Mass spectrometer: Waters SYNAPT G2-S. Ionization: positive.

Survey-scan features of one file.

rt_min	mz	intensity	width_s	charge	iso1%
5.38	126.965	4.9e2	3	-	-
5.40	192.155	5.3e2	5	-	-
5.42	261.129	1.7e3	10	-	-
5.42	200.141	5.3e2	4	-	-
5.49	239.146	5.7e2	8	-	-
5.62	173.074	5.3e2	11	-	-
5.78	194.112	5.2e2	7	-	-
5.82	104.002	5.4e2	10	-	-
5.83	217.101	7.6e2	12	-	-
5.83	144.074	5.2e2	6	-	-
5.85	305.158	1.2e3	5	-	-
5.85	283.175	6.9e2	6	-	-
5.86	171.144	5.2e2	7	-	-
5.89	141.952	9.8e2	11	-	-
5.92	98.954	7.3e2	22	-	-
5.93	192.155	4.8e2	5	-	-
5.97	301.076	5.0e2	19	-	-
6.03	156.036	5.1e2	9	-	-
6.18	349.186	8.9e2	5	-	-
6.20	327.202	1.2e3	4	1	20
6.20	141.953	1.2e3	13	-	-
6.24	231.117	6.2e2	12	-	-
6.40	245.135	5.1e2	9	-	-
6.46	213.106	2.2e3	14	1	14
6.46	301.076	7.0e2	7	-	-
6.46	173.074	5.3e2	26	-	-
6.49	371.234	9.8e2	8	-	-
6.49	393.215	8.2e2	8	-	-
6.53	257.098	5.5e2	7	-	-
6.62	277.095	1.2e3	9	-	-
6.62	214.914	6.6e2	5	-	-
6.64	215.122	1.6e4	12	1	9
6.66	231.095	6.5e2	8	-	-
6.75	415.260	1.1e3	5	1	21
6.75	437.243	9.2e2	6	-	-
6.77	432.288	1.0e3	10	-	-
6.77	216.128	8.0e2	3	-	-
6.87	102.006	5.1e2	12	-	-
6.89	213.105	5.1e2	8	-	-
6.97	476.317	1.3e3	9	-	-
6.97	459.289	8.0e2	6	-	-
6.97	245.134	5.0e2	9	-	-
7.00	284.297	5.6e2	10	-	-
7.02	195.908	4.9e2	31	-	-
7.03	84.953	1.7e3	250	-	-
7.03	334.225	6.0e2	4	-	-
7.04	217.102	7.1e2	13	-	-
7.09	171.145	5.5e2	18	-	-
7.10	525.302	7.2e2	5	-	-
7.14	520.345	1.0e3	7	-	-
7.20	157.078	5.4e2	13	-	-
7.23	301.075	5.1e2	42	-	-
7.25	564.375	1.4e3	5	1	31
7.25	569.328	7.0e2	4	-	-
7.36	608.407	7.5e2	6	-	-
7.41	194.113	5.1e2	18	-	-
7.43	157.078	5.2e2	19	-	-
7.44	652.432	5.5e2	4	-	-
7.44	171.144	5.2e2	24	-	-
7.52	287.146	6.7e2	18	-	-
7.52	158.185	5.2e2	5	-	-
7.60	182.185	6.8e3	8	1	15
7.64	271.150	5.3e3	9	1	18
7.66	273.166	3.7e4	10	1	12
7.66	335.140	1.5e3	7	-	-
7.66	424.254	8.7e2	10	-	-
7.66	289.141	8.4e2	12	-	-
7.66	251.184	5.5e2	16	-	-
7.72	239.087	2.0e4	9	1	11
7.72	217.103	8.1e3	9	1	10
7.72	173.076	6.5e3	9	1	7
7.72	155.064	2.9e3	9	-	-
7.72	111.037	1.4e3	9	-	-
7.81	229.138	8.7e3	15	1	11
7.81	243.118	8.7e2	11	-	-
7.81	291.112	6.3e2	9	-	-
7.95	200.140	7.9e2	8	-	-
7.99	227.055	7.4e2	5	-	-
7.99	139.000	5.0e2	6	-	-
8.04	185.110	5.2e3	7	1	9
8.07	137.958	4.8e2	8	-	-
8.10	257.134	1.1e4	8	1	14
8.12	236.164	1.9e3	19	-	-
8.12	104.064	4.8e2	24	-	-
8.14	271.114	5.2e2	10	-	-
8.21	177.122	1.5e3	11	1	20
8.23	331.211	9.3e3	9	1	14
8.23	137.981	2.4e3	224	-	-
8.23	309.227	8.9e2	9	-	-
8.25	255.119	2.5e3	11	-	-
8.25	347.184	1.0e3	7	-	-
8.30	179.102	9.8e2	5	-	-
8.33	329.196	1.9e3	9	1	22
8.35	171.144	9.2e2	13	-	-
8.37	161.091	1.5e3	8	-	-
8.37	133.058	5.8e2	7	-	-
8.42	233.075	1.3e4	7	1	10
8.42	149.054	5.2e3	9	1	10
8.42	105.026	1.4e3	6	-	-
8.42	118.059	6.1e2	10	-	-
8.45	178.062	5.4e2	20	-	-
8.47	271.149	5.2e2	14	-	-
8.50	163.070	5.1e2	10	-	-
8.50	258.053	5.0e2	6	-	-
8.52	126.965	5.1e2	38	-	-
8.52	211.061	5.0e2	13	-	-
8.54	277.103	1.6e3	8	-	-
8.54	213.106	1.2e3	13	-	-
8.57	288.216	2.2e3	7	-	-
8.57	376.274	1.4e3	8	-	-
8.57	301.162	1.1e3	12	-	-
8.57	76.998	9.5e2	32	-	-
8.57	199.127	7.9e2	8	-	-
8.59	173.073	6.7e2	35	-	-
8.64	232.986	3.6e3	7	-	-
8.64	234.984	2.1e3	9	-	-
8.64	170.992	1.1e3	7	-	-
8.64	108.998	8.6e2	7	-	-
8.64	138.037	6.2e2	13	-	-
8.66	96.954	4.2e3	248	-	-
8.71	112.949	5.3e2	83	-	-
8.73	114.965	6.1e2	13	-	-
8.76	389.257	1.3e3	10	1	22
8.76	281.051	6.4e2	31	-	-
8.76	367.269	5.2e2	7	-	-
8.78	315.180	8.8e3	9	1	16
8.78	178.064	8.0e2	24	-	-
8.78	284.294	6.4e2	33	-	-
8.78	235.043	5.6e2	34	-	-
8.78	331.154	5.5e2	11	-	-
8.83	151.052	6.8e2	22	-	-
8.83	118.024	4.9e2	22	-	-
8.86	137.036	5.9e3	31	-	-
8.86	174.008	6.3e2	33	-	-
8.89	244.189	3.5e3	5	-	-
8.89	428.307	9.7e2	5	-	-
8.89	104.002	7.2e2	39	-	-
8.91	94.958	5.3e2	37	-	-
8.94	138.037	8.2e2	20	-	-
8.96	173.075	7.6e2	8	-	-
8.98	252.024	1.1e3	25	-	-
8.98	173.160	8.2e2	6	-	-
9.00	313.163	2.6e3	8	-	-
9.07	226.177	1.3e3	6	-	-
9.07	208.166	6.2e2	4	-	-
9.07	331.209	4.8e2	11	-	-
9.08	413.273	5.9e2	4	-	-
9.11	214.913	5.9e2	5	-	-
9.16	225.107	6.6e2	6	-	-
9.17	236.163	8.6e2	3	-	-
9.21	270.962	4.2e3	6	-	-
9.21	268.965	3.5e3	6	-	-
9.21	206.970	1.0e3	6	-	-
9.21	272.959	1.0e3	6	-	-
9.21	144.976	8.0e2	6	-	-
9.21	112.949	6.0e2	14	-	-
9.21	170.991	5.4e2	6	-	-
9.27	299.110	2.4e3	7	-	-
9.28	194.113	5.3e2	25	-	-
9.32	285.130	8.9e2	6	-	-
9.34	183.108	5.6e2	32	-	-
9.34	114.964	4.8e2	18	-	-
9.36	316.250	2.0e4	6	1	20
9.36	373.224	2.3e3	9	-	-
9.36	286.958	9.2e2	6	-	-
9.38	229.135	6.1e2	11	-	-
9.41	213.143	2.3e4	8	1	10
9.41	130.960	6.3e2	25	-	-
9.47	105.026	1.3e3	17	-	-
9.50	218.151	1.0e3	9	-	-
9.50	118.059	6.7e2	16	-	-
9.52	163.070	2.4e3	12	1	9
9.52	301.076	8.2e2	140	-	-
9.54	261.108	3.6e4	7	1	12
9.54	277.083	1.0e3	7	-	-
9.54	233.112	6.9e2	14	-	-
9.54	199.177	5.2e2	8	-	-
9.60	371.207	7.2e2	8	-	-
9.62	283.151	1.3e3	10	-	-
9.62	229.139	9.6e2	39	-	-
9.62	227.123	9.3e2	7	-	-
9.67	280.096	1.3e3	111	-	-
9.67	243.156	7.2e2	9	-	-
9.67	505.346	5.2e2	6	-	-
9.70	308.208	1.0e3	18	-	-
9.70	192.155	7.8e2	60	-	-
9.70	193.155	7.0e2	5	-	-
9.72	330.266	7.9e3	5	1	18
9.72	250.175	3.5e3	10	1	12
9.72	175.143	5.4e2	14	-	-
9.75	192.134	2.4e3	5	-	-
9.75	378.245	2.3e3	7	1	15
9.78	181.117	9.6e2	9	-	-
9.80	259.093	2.0e3	8	-	-
9.81	381.256	5.1e3	8	1	17
9.81	297.217	9.7e2	7	-	-
9.84	240.230	4.8e3	9	-	-
9.84	365.282	3.8e3	6	-	-
9.84	343.298	1.9e3	7	1	23
9.84	365.174	1.4e3	7	-	-
9.84	432.304	8.1e2	8	-	-
9.84	350.257	7.1e2	29	-	-
9.84	343.190	7.0e2	8	-	-
9.91	289.177	2.2e3	8	-	-
9.91	288.290	1.4e3	16	1	30
9.91	343.176	1.2e3	3	-	-
9.93	244.262	2.8e3	9	-	-
9.93	249.183	2.2e3	8	-	-
9.93	99.505	4.9e2	21	-	-
9.95	158.148	6.6e3	6	-	-
9.95	365.208	1.2e3	4	-	-
10.01	344.203	1.7e3	7	-	-
10.01	444.213	1.4e3	9	-	-
10.01	60.073	1.4e3	7	-	-
10.01	344.684	9.0e2	13	-	-
10.01	475.233	7.1e2	13	-	-
10.01	109.094	5.5e2	10	-	-
10.04	344.286	2.3e6	11	-	-
10.04	345.287	1.4e6	9	1	19
10.04	344.360	3.3e5	7	-	-
10.04	285.206	9.8e4	7	1	16
10.04	345.025	4.6e4	7	-	-
10.04	85.021	3.7e4	7	-	-
10.04	709.560	2.5e4	9	-	-
10.04	344.718	2.5e4	7	-	-
10.04	344.950	1.5e4	7	-	-
10.04	345.721	1.4e4	7	-	-
10.04	366.266	1.2e4	9	1	20
10.04	307.189	1.1e4	9	1	16
10.04	183.170	7.6e3	7	-	-
10.04	144.096	3.2e3	9	-	-
10.04	428.239	2.8e3	9	1	24
10.04	345.936	1.9e3	7	-	-
10.04	230.245	6.2e2	11	-	-
10.10	228.265	1.4e3	11	-	-
10.10	344.853	1.0e3	11	-	-
10.10	344.836	4.9e2	20	-	-
10.13	425.144	2.1e4	6	1	25
10.13	409.168	8.9e3	6	1	29
10.13	105.063	2.3e3	6	-	-
10.13	214.250	9.3e2	17	-	-
10.17	299.183	1.6e3	6	-	-
10.17	171.133	1.2e3	10	-	-
10.20	365.209	5.7e2	7	-	-
10.23	411.148	1.1e3	7	-	-
10.23	373.189	1.0e3	9	-	-
10.25	84.953	1.1e3	52	-	-
10.25	383.245	5.0e2	28	-	-
10.32	245.076	7.8e3	8	1	11
10.32	149.017	6.1e3	7	-	-
10.32	163.034	1.6e3	9	-	-
10.32	121.022	1.2e3	7	-	-
10.32	172.164	8.4e2	9	-	-
10.32	209.150	8.0e2	10	-	-
10.32	307.136	7.5e2	8	-	-
10.32	301.076	6.9e2	67	-	-
10.35	281.101	5.0e2	22	-	-
10.38	358.299	1.2e4	10	-	-
10.38	267.155	8.2e2	10	-	-
10.38	229.138	5.8e2	71	-	-
10.38	233.077	5.5e2	32	-	-
10.40	329.007	1.5e3	9	-	-
10.40	327.009	1.5e3	9	-	-
10.40	269.172	9.5e2	7	-	-
10.40	249.183	7.2e2	12	-	-
10.43	376.264	1.8e4	9	1	21
10.43	348.993	3.9e3	9	-	-
10.43	174.987	3.8e3	9	-	-
10.43	250.998	3.5e3	9	-	-
10.43	350.991	3.4e3	9	-	-
10.43	98.977	3.0e3	9	-	-
10.43	350.258	2.1e3	26	1	33
10.43	460.204	1.9e3	10	-	-
10.43	252.995	1.8e3	9	-	-
10.43	785.308	1.7e3	9	1	29
10.43	476.178	1.5e3	7	-	-
10.43	769.334	1.1e3	9	1	32
10.47	100.503	5.7e2	26	-	-
10.52	269.097	9.0e2	32	-	-
10.52	184.880	5.7e2	39	-	-
10.54	113.957	2.8e3	107	1	5
10.54	215.122	1.2e3	17	-	-
10.58	214.122	3.8e3	6	-	-
10.58	141.952	1.0e3	109	-	-
10.58	171.144	5.3e2	13	-	-
10.58	535.346	4.8e2	10	2	75
10.60	325.216	7.7e2	14	-	-
10.60	579.381	4.9e2	12	-	-
10.63	329.232	2.4e3	10	-	-
10.63	72.930	6.9e2	45	-	-
10.63	507.209	6.6e2	14	-	-
10.63	194.113	5.4e2	27	-	-
10.63	523.184	5.3e2	12	-	-
10.63	137.958	5.1e2	102	-	-
10.63	213.885	4.9e2	22	-	-
10.65	90.500	5.8e2	14	-	-
10.65	137.035	5.2e2	28	-	-
10.65	315.123	5.0e2	10	-	-
10.68	372.316	1.5e5	9	-	-
10.68	304.301	2.6e3	7	-	-
10.68	409.289	2.3e3	7	-	-
10.68	268.262	2.0e3	12	-	-
10.68	335.221	6.4e2	9	-	-
10.74	258.277	1.5e3	7	-	-
10.74	272.294	1.3e3	18	-	-
10.77	209.186	2.2e3	9	-	-
10.83	97.962	1.6e3	119	-	-
10.83	239.159	1.1e3	15	-	-
10.83	377.171	7.8e2	15	1	26
10.83	254.083	6.2e2	5	-	-
10.83	399.153	5.8e2	7	-	-
10.83	397.166	5.6e2	37	-	-
10.83	235.167	5.3e2	14	-	-
10.86	301.178	1.5e3	7	-	-
10.86	241.175	1.2e3	12	-	-
10.88	285.203	6.4e3	7	1	15
10.88	386.332	4.6e3	7	-	-
10.88	219.171	7.8e2	12	-	-
10.88	249.181	5.7e2	14	-	-
10.94	337.237	3.5e3	9	1	26
10.94	293.209	2.4e3	11	-	-
10.94	353.211	1.7e3	9	-	-
10.94	191.175	1.0e3	13	-	-
10.94	327.216	8.5e2	9	-	-
10.94	135.111	8.3e2	14	-	-
10.94	516.254	4.8e2	7	-	-
10.97	285.095	2.1e3	11	-	-
10.97	309.185	1.1e3	13	-	-
10.97	124.958	9.2e2	103	-	-
10.97	507.234	5.9e2	9	-	-
10.97	250.177	5.1e2	21	-	-
10.97	523.207	4.8e2	16	-	-
11.00	337.107	4.4e4	6	1	17
11.00	149.054	7.0e3	7	-	-
11.00	353.082	4.5e3	6	-	-
11.00	435.208	3.4e3	7	-	-
11.00	186.181	2.9e3	13	-	-
11.00	451.182	2.4e3	13	1	18
11.00	105.026	2.0e3	8	1	10
11.00	395.213	9.6e2	9	-	-
11.00	381.135	8.6e2	7	-	-
11.00	381.266	6.6e2	13	-	-
11.00	253.213	5.8e2	9	-	-
11.04	357.241	1.2e3	5	-	-
11.04	581.272	9.4e2	11	-	-
11.04	597.248	7.5e2	13	-	-
11.04	341.198	7.2e2	18	-	-
11.04	379.226	5.1e2	11	-	-
11.07	307.188	8.1e2	17	-	-
11.07	192.155	7.1e2	60	-	-
11.15	818.392	4.1e3	9	1	39
11.15	241.881	1.3e3	84	-	-
11.18	839.324	8.5e3	9	1	51
11.18	823.348	7.7e3	11	1	39
11.18	354.287	2.1e3	8	-	-
11.18	283.188	7.6e2	19	1	26
11.18	671.295	6.9e2	8	-	-
11.18	359.243	6.8e2	9	-	-
11.18	271.168	5.5e2	17	-	-
11.18	284.294	4.8e2	42	-	-
11.22	430.894	4.6e3	11	-	-
11.22	432.893	3.7e3	6	-	-
11.22	320.921	2.7e3	6	-	-
11.22	428.899	2.4e3	8	-	-
11.22	318.925	1.4e3	7	-	-
11.22	103.068	5.9e2	9	-	-
11.22	98.977	5.0e2	12	-	-
11.22	323.186	4.8e2	12	-	-
11.25	402.364	9.7e3	5	1	22
11.25	332.334	6.7e3	7	1	26
11.25	283.262	1.3e3	28	-	-
11.25	322.181	1.1e3	7	-	-
11.31	251.163	1.2e3	9	-	-
11.31	436.353	6.0e2	15	-	-
11.31	191.176	5.1e2	12	-	-
11.31	228.267	4.9e2	42	-	-
11.36	284.331	4.1e3	6	-	-
11.36	273.109	2.3e3	10	-	-
11.36	149.018	1.1e3	8	-	-
11.36	227.197	7.0e2	19	-	-
11.36	211.109	5.6e2	9	-	-
11.41	315.195	7.9e2	7	-	-
11.41	413.144	7.1e2	13	-	-
11.44	326.380	7.1e3	5	1	25
11.44	200.197	2.7e3	9	-	-
11.44	255.192	1.0e3	7	-	-
11.44	239.087	9.8e2	52	1	21
11.44	839.317	8.7e2	19	-	-
11.44	213.885	4.9e2	78	-	-
11.47	327.080	2.1e4	7	1	20
11.47	299.220	6.9e2	9	-	-
11.47	339.162	5.0e2	52	-	-
11.50	479.284	1.0e3	10	-	-
11.50	295.189	5.4e2	16	-	-
11.56	243.882	1.0e3	39	-	-
11.56	416.379	5.1e2	14	-	-
11.56	309.183	5.0e2	19	-	-
11.56	87.997	4.8e2	35	-	-
11.61	285.094	1.3e3	9	-	-
11.61	437.322	1.3e3	7	-	-
